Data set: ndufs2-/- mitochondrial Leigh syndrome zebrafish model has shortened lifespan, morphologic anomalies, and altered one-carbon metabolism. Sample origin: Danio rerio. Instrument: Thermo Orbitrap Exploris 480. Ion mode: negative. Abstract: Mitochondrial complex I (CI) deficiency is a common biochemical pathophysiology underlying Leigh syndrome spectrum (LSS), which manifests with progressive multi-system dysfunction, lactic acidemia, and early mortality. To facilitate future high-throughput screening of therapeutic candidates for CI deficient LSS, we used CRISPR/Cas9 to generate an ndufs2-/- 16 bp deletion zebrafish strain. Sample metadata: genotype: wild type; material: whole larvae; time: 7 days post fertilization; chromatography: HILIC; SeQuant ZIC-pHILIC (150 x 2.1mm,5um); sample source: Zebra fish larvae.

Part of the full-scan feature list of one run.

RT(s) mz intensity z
525 210.024 4.8e5 -
525 824.177 4.6e5 1
525 288.006 4.5e5 -
525 808.129 3.9e5 -
525 421.074 3.4e5 -
525 356.993 3.3e5 -
525 959.647 3.0e5 3
525 268.050 2.7e5 -
525 198.959 2.5e5 -
525 194.023 2.3e5 -
525 127.004 2.1e5 -
525 174.008 1.9e5 -
525 1065.666 1.6e5 -
525 307.997 1.5e5 -
527 333.060 9.9e5 -
527 817.112 7.8e5 1
527 960.147 5.9e5 -
527 165.041 5.4e5 -
527 354.994 3.9e5 -
527 202.072 2.8e5 -
527 254.035 2.7e5 -
527 233.031 2.2e5 -
527 867.125 1.8e5 -
527 99.045 1.3e5 -
528 322.045 1.6e6 1
528 135.030 1.4e6 -
528 361.018 7.6e5 -
528 352.997 7.3e5 -
528 210.005 3.8e5 -
528 221.031 3.1e5 -
528 110.036 2.3e5 -
528 151.520 1.9e5 -
528 656.090 1.6e5 -
529 168.991 2.0e6 -
529 202.036 8.9e5 -
529 344.039 6.8e5 -
529 380.027 4.0e5 -
529 187.025 3.8e5 -
529 108.021 3.5e5 -
529 338.989 2.8e5 -
